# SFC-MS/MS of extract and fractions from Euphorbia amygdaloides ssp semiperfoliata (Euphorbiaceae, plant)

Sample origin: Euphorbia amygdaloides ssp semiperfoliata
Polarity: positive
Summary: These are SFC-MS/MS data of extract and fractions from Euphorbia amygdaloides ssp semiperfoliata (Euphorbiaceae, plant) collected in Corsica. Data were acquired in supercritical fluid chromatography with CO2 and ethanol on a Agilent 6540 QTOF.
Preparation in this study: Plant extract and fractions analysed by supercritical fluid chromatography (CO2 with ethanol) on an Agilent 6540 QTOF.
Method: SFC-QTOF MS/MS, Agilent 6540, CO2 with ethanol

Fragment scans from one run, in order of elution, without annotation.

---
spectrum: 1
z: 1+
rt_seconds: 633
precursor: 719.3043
mz: [719.304,83.049,659.281,55.055,105.033,267.173,477.226,597.269,295.170,537.246,417.201,631.286,159.118,101.060,133.060,677.289,239.176,193.097,342.979,69.070,577.239,389.207]
y: [1000,228,111,72,58,33,23,22,21,20,20,19,18,17,17,16,14,14,14,13,12,12]

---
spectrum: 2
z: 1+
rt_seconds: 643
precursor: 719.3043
mz: [719.303,83.049,659.282,477.224,597.263,105.033,537.243,128.952,599.258,267.173,677.298,121.099,577.236,55.055,179.084,243.138,517.214,207.115,617.266,189.091,277.157,225.158]
y: [1000,247,130,60,47,32,28,27,27,18,18,17,17,16,16,16,15,15,15,14,14,14]

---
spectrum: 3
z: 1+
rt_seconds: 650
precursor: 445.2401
mz: [445.240,329.156,271.114,148.034,197.114,285.129,62.982,183.098,299.180,387.257,269.025,437.795,185.012,170.998,131.999,139.071,215.126,427.234,97.065,258.979,201.010,260.926]
y: [1000,377,244,151,121,110,90,80,76,56,56,55,48,48,45,45,34,33,29,27,24,20]

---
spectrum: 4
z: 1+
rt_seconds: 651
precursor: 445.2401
mz: [445.240,329.155,148.034,197.115,271.114,225.009,76.997,387.261,241.145,341.954,299.183,157.082,296.903,357.145,185.011,218.988,312.990,244.992,306.850,139.075,290.955,285.125]
y: [1000,329,294,187,160,138,97,94,88,81,77,74,63,54,52,48,46,38,37,24,20,17]

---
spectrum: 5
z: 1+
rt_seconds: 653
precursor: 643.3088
mz: [643.307,583.288,483.233,125.093,243.138,83.049,555.292,379.215,423.216,227.057,141.090,459.198,161.095,395.212,149.097,509.186,441.217,128.951,541.272,109.099,253.134,159.036]
y: [1000,528,326,156,143,140,123,121,116,116,110,105,105,100,100,98,96,96,87,84,83,82]

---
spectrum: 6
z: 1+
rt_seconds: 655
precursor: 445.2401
mz: [445.241,329.156,197.115,299.181,271.114,185.013,207.092,333.136,213.073,148.034,139.071,59.049,387.258,285.131,240.999,241.137,427.235,201.106,91.015,145.018,262.212,331.109]
y: [1000,257,235,148,98,96,71,52,47,46,44,43,43,36,35,35,33,31,29,29,26,23]

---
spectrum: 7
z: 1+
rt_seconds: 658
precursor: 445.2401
mz: [445.238,329.156,148.034,197.114,299.181,285.128,387.255,271.112,225.006,76.997,343.173,128.954,191.977,162.949,59.047,357.206,312.983,149.022,139.070,183.057,146.017,399.278]
y: [1000,350,153,141,122,81,79,73,69,63,55,54,41,32,32,31,28,26,25,25,22,22]

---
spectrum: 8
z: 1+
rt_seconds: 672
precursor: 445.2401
mz: [445.240,148.034,329.157,271.114,62.983,387.256,299.180,59.049,197.113,155.029,57.069,241.138,285.132,183.096,164.918,176.944,191.025,289.065,204.975,91.011,388.169,129.069]
y: [1000,292,286,198,182,113,104,100,94,67,66,58,56,54,46,42,32,30,29,27,26,22]

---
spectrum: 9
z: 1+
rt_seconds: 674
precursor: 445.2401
mz: [445.240,329.155,299.180,387.259,197.115,76.997,91.013,271.114,215.125,309.026,183.097,241.140,128.952,148.034,225.008,119.086,199.025,59.049,232.898,62.982,271.713,97.025]
y: [1000,391,350,302,215,181,179,166,110,103,96,90,90,85,78,71,70,65,65,55,54,48]

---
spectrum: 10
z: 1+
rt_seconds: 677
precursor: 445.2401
mz: [445.239,387.257,197.113,329.154,148.033,91.014,271.115,299.180,269.035,273.165,225.006,215.123,145.014,357.213,58.064,257.130,59.040,387.189,240.999,241.137,377.265,225.150]
y: [1000,166,150,147,124,110,100,75,54,49,48,43,42,39,36,34,32,28,27,26,25,23]

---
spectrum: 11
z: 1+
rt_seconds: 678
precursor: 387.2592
mz: [387.258,148.034,132.002,116.991,214.156,255.019,91.013,136.925,357.210,62.980,271.115,128.953,365.940,211.896,166.083,241.138,205.088,186.992,119.976,118.000,214.888,203.049]
y: [1000,583,170,135,88,85,72,71,71,63,57,52,50,48,43,41,39,36,34,34,31,31]

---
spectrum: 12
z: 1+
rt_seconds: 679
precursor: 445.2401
mz: [445.241,329.157,387.259,271.115,299.180,197.114,148.036,285.127,133.008,72.082,183.096,76.996,210.990,258.976,245.055,197.084,46.987,245.149,330.160,169.046,298.977,202.109]
y: [1000,354,248,224,136,130,101,98,63,52,44,44,43,38,35,34,33,33,31,31,30,22]

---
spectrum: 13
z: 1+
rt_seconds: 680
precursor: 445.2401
mz: [445.239,329.156,387.258,148.034,197.114,271.113,199.029,59.049,299.182,183.100,269.030,103.074,225.005,157.082,241.139,91.010,277.104,136.908,285.128,215.124,92.017,117.089]
y: [1000,258,231,226,146,112,87,85,63,59,51,46,40,39,36,36,32,31,29,28,27,22]

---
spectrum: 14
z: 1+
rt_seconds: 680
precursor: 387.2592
mz: [148.034,387.260,116.991,132.002,146.018,62.982,342.197,89.966,343.262,103.985,76.997,357.210,196.929,255.019,208.975,327.208,199.135,128.952,271.118,254.915,93.126]
y: [1000,454,158,148,132,110,107,102,96,89,87,84,66,40,39,39,37,37,34,33,22]

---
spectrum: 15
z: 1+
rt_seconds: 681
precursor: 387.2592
mz: [148.034,62.982,387.259,46.986,116.993,241.138,357.208,128.952,189.948,276.224,132.003,329.253,272.883,227.066,166.084,150.943,253.002,209.068,220.879,90.974,229.902]
y: [1000,472,355,161,125,103,98,77,60,59,58,54,47,44,39,32,28,27,27,26,20]

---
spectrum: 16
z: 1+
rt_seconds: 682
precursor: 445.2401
mz: [445.237,329.154,271.112,267.116,387.256,148.033,230.949,205.012,357.207,299.181,255.014,257.133,225.151,46.987,132.002,259.180,57.068,76.998,208.978,199.024,177.018,131.004]
y: [1000,583,363,294,238,234,221,151,140,137,127,123,120,96,93,93,89,86,80,75,74,72]

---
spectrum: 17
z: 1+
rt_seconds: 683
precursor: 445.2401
mz: [445.240,329.157,197.113,299.182,241.140,271.113,387.258,148.033,215.124,76.998,285.128,139.070,183.097,280.147,46.987,315.135,210.834,188.961,225.152,132.002,215.048,269.032]
y: [1000,401,175,156,141,138,131,130,101,86,52,47,42,40,36,33,31,28,27,25,25,25]

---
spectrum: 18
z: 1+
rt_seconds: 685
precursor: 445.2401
mz: [445.240,329.157,197.114,299.182,91.013,241.141,148.035,271.111,387.258,185.010,76.997,280.951,171.048,269.036,272.993,215.121,225.007,221.077,245.056,201.107,156.074,62.982]
y: [1000,316,197,122,102,79,77,72,65,61,54,53,46,46,44,42,40,32,31,31,29,26]

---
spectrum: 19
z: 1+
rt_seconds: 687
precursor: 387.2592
mz: [148.034,387.258,91.014,132.002,271.111,46.987,241.139,250.131,45.979,116.990,62.981,150.087,174.875,196.962,64.977,120.956,329.258,128.954,291.240,118.001,273.036,369.245]
y: [1000,590,254,201,161,125,121,119,109,104,97,85,83,76,74,58,54,52,48,48,47,47]

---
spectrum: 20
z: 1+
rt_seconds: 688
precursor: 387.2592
mz: [148.034,387.259,62.982,132.002,76.997,214.157,241.137,45.978,271.115,357.216,202.882,203.050,91.011,116.989,342.196,183.095,321.250,201.989,347.272,208.977,305.253,232.013]
y: [1000,563,302,187,142,126,120,107,106,67,67,63,49,47,45,41,38,34,26,25,24,23]

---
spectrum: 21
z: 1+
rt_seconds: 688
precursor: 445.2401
mz: [445.240,148.035,329.156,271.114,387.258,197.114,299.179,183.097,91.012,201.106,285.127,128.950,131.998,174.975,208.975,225.008,269.058,269.898,255.154,199.093,104.990,399.217]
y: [1000,343,296,190,179,82,78,76,60,55,53,44,41,40,38,37,35,34,33,28,23,21]

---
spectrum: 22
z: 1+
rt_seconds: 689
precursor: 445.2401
mz: [445.242,329.158,299.180,197.113,387.255,271.117,169.047,148.034,46.987,225.007,91.013,371.160,215.125,240.231,285.132,222.891,399.212,199.029,269.029,230.953,128.952,311.012]
y: [1000,453,203,184,160,159,73,69,62,62,61,60,59,57,57,55,50,46,39,35,26,26]

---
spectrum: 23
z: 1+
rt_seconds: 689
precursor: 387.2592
mz: [148.033,387.258,240.975,80.946,271.114,91.014,62.982,203.055,116.990,132.001,166.082,214.156,139.071,241.138,357.211,216.055,344.215,45.978,232.140,250.764,305.248,218.862]
y: [1000,622,223,213,193,180,176,135,96,85,60,56,49,47,44,40,40,39,38,34,29,27]

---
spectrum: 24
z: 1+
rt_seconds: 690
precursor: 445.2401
mz: [445.241,271.114,329.157,197.113,241.142,299.180,185.014,387.259,148.035,225.008,128.952,215.127,201.107,285.132,221.042,201.005,52.999,183.096,76.996,269.181,240.230,145.023]
y: [1000,248,231,214,176,140,134,124,122,104,89,86,85,61,54,52,39,34,32,29,27,26]

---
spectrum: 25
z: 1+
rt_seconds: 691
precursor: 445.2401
mz: [445.238,148.034,271.114,387.259,329.156,299.183,197.113,225.147,62.981,104.998,162.999,241.139,215.121,217.043,285.130,335.072,91.011,139.072,67.015,267.036,300.294,244.967]
y: [1000,393,391,291,284,106,79,74,71,67,67,67,59,57,57,45,44,35,31,30,27,25]

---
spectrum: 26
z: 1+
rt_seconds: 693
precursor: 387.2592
mz: [148.035,387.259,62.982,132.002,147.023,106.065,241.140,131.004,342.197,103.984,262.213,108.983,357.213,210.990,162.962,157.082,185.016,136.072,116.989]
y: [1000,369,309,230,100,84,79,71,57,51,50,47,34,34,30,29,26,24,24]

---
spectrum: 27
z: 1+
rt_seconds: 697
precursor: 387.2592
mz: [148.034,387.258,132.003,62.982,91.012,357.211,116.991,178.973,128.951,241.141,103.984,208.974,271.115,164.976,166.082,46.987,171.048,214.157,210.991,216.061,89.967]
y: [1000,604,350,220,211,159,157,133,131,89,62,61,54,51,44,43,42,38,31,29,28]

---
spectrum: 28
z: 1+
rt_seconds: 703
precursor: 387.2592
mz: [148.034,387.260,271.116,91.013,76.997,132.003,62.982,357.213,205.093,146.018,208.974,180.981,89.970,210.993,170.096,275.145,342.199,139.071,192.135,102.027,166.078,64.984]
y: [1000,752,164,163,149,145,99,90,80,72,71,61,55,53,47,41,41,36,31,28,28,25]

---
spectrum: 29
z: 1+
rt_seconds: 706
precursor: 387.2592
mz: [148.033,387.254,62.982,57.035,132.002,128.950,241.139,76.998,122.057,183.097,271.119,357.206,186.993,60.081,226.957,89.967,214.156,208.979,305.254,342.193,328.949,289.153]
y: [1000,567,411,196,196,137,136,118,118,104,102,98,97,78,76,72,60,57,54,52,44,42]

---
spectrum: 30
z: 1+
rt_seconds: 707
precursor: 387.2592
mz: [148.034,387.259,132.003,62.982,241.140,78.002,203.047,91.012,271.114,147.025,298.279,131.005,46.987,172.110,146.018,117.999,248.194,180.942,166.081,357.214,205.088,275.147]
y: [1000,454,239,201,115,76,73,68,58,50,50,48,47,44,43,42,42,38,38,37,35,29]
